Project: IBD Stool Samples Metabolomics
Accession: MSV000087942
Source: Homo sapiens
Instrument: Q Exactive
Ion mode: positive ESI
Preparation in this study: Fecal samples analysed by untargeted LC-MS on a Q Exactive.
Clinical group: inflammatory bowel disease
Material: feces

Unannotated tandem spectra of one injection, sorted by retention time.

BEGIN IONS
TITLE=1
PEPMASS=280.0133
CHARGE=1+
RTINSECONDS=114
91.889 72
149.024 88
190.018 31
208.029 999
209.032 76
226.039 644
227.042 43
230.061 49
232.056 75
252.018 293
256.040 156
257.043 69
258.035 236
264.035 74
270.029 758
271.033 67
280.014 37
END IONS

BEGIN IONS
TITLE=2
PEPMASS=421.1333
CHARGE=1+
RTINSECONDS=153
86.097 54
91.889 83
156.012 91
184.100 52
185.104 33
260.119 47
261.114 999
261.127 573
262.117 580
262.130 313
263.121 248
263.134 159
264.113 262
264.136 38
265.117 168
266.121 91
293.116 139
294.120 99
295.122 54
316.029 37
345.084 40
385.082 30
403.094 91
404.096 43
421.132 786
END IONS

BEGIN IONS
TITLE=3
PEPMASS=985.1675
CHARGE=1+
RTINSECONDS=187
56.007 32
56.008 52
116.035 32
190.051 37
347.057 101
429.031 80
504.039 34
504.077 999
505.080 238
506.077 60
END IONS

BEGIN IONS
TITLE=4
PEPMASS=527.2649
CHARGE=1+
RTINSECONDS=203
130.066 375
131.069 51
138.092 35
213.165 30
255.113 58
261.124 39
273.124 999
274.127 131
398.209 45
423.755 33
END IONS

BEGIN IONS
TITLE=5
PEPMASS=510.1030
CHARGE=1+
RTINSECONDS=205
94.053 542
95.060 218
156.012 35
157.007 32
167.073 44
168.081 31
184.087 281
185.096 93
234.046 182
249.057 999
250.060 135
259.111 58
260.118 242
261.126 120
266.036 317
267.039 36
276.114 38
292.108 95
326.096 49
340.075 61
END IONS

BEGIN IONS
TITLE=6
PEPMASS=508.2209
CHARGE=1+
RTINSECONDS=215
91.890 35
130.065 139
243.088 155
244.096 999
245.099 170
257.104 42
361.151 40
377.146 39
379.162 806
380.165 161
END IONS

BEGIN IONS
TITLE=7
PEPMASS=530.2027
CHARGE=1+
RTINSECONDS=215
66.895 49
91.889 95
149.096 53
217.213 57
265.070 185
266.078 297
280.094 96
378.841 62
387.053 68
400.135 639
401.143 999
402.147 221
420.678 63
END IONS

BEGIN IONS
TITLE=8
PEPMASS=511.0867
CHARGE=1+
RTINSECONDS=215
82.053 68
85.029 39
94.053 114
109.040 31
110.048 999
111.051 52
169.076 201
185.071 155
272.105 34
274.121 32
288.100 154
304.096 63
306.111 45
320.090 115
321.095 42
338.084 48
370.073 60
383.162 33
447.124 46
511.087 197
END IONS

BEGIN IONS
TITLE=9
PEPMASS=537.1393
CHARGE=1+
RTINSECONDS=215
95.061 35
130.066 110
157.007 40
180.102 72
224.118 411
225.122 50
250.064 72
288.080 999
289.083 139
END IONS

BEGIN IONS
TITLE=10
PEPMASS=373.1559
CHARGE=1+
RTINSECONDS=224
90.977 56
91.889 35
146.058 146
202.084 999
203.088 83
281.163 55
325.153 321
326.156 100
355.263 42
373.156 113
END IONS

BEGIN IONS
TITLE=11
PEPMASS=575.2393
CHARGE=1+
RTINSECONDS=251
50.017 44
126.022 67
159.117 34
165.019 39
166.087 201
167.090 38
180.102 78
183.029 61
202.087 34
285.076 99
291.171 49
312.087 74
330.097 402
331.101 78
379.300 34
450.124 33
450.155 999
451.159 304
452.167 45
504.314 110
END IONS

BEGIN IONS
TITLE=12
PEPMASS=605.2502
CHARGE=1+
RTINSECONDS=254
91.889 112
96.939 40
125.011 38
128.999 44
165.019 93
166.087 297
174.092 51
177.055 58
180.102 145
183.029 92
202.087 82
220.098 44
243.946 38
246.076 60
288.169 41
291.170 63
299.139 299
303.172 42
312.087 114
315.086 76
316.092 47
319.711 47
330.098 545
331.102 114
464.302 47
480.166 999
481.169 274
570.945 58
END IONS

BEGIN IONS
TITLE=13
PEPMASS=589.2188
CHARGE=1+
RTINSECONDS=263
91.890 33
137.060 38
165.018 514
180.102 40
183.029 618
184.033 49
229.134 150
271.145 42
289.155 999
290.158 139
299.139 42
301.071 871
301.154 40
302.074 157
END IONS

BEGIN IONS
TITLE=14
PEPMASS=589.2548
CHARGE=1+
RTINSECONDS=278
78.996 49
138.008 60
165.019 117
166.087 223
180.102 175
183.029 123
241.042 63
299.091 92
299.139 216
310.072 59
312.087 118
329.087 81
330.097 446
331.102 164
464.171 999
465.174 298
496.801 69
END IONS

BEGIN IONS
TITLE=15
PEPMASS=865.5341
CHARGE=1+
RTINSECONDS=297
80.948 999
82.945 151
437.264 139
438.267 30
473.241 249
473.324 340
474.244 72
474.328 109
475.238 49
END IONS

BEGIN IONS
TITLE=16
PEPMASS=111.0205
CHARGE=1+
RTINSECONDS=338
56.965 38
58.066 33
69.045 49
70.029 41
70.065 178
71.957 32
73.989 31
77.999 55
82.065 44
87.004 924
88.004 999
89.002 328
90.948 38
93.045 33
96.009 128
97.010 718
98.007 270
100.025 45
105.004 92
107.001 36
END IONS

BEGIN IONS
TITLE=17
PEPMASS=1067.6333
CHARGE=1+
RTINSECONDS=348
63.993 31
77.929 30
102.898 36
141.939 37
143.873 35
155.085 33
202.799 40
239.904 34
384.206 35
449.846 42
468.799 40
496.834 40
512.313 106
556.301 999
557.305 277
642.351 44
889.406 44
907.358 41
1024.645 39
END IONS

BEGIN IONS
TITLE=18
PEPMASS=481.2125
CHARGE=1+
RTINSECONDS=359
165.091 999
166.095 207
205.123 56
345.217 34
345.238 469
345.259 30
346.241 128
427.357 37
END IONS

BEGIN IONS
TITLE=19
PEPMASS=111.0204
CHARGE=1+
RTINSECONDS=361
58.066 33
69.045 31
70.066 138
77.999 36
87.004 536
88.004 999
89.002 335
96.009 62
97.010 615
98.007 279
105.004 35
106.015 48
END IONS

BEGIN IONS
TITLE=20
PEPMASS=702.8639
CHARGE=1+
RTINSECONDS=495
90.977 425
158.964 505
226.952 999
227.955 34
362.926 146
END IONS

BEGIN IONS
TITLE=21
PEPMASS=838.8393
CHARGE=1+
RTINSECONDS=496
53.907 39
73.982 44
75.875 43
90.977 412
158.964 544
206.918 47
226.952 999
318.094 53
340.765 49
362.926 156
376.143 54
470.879 62
484.035 59
648.186 67
760.262 68
775.439 69
775.787 60
END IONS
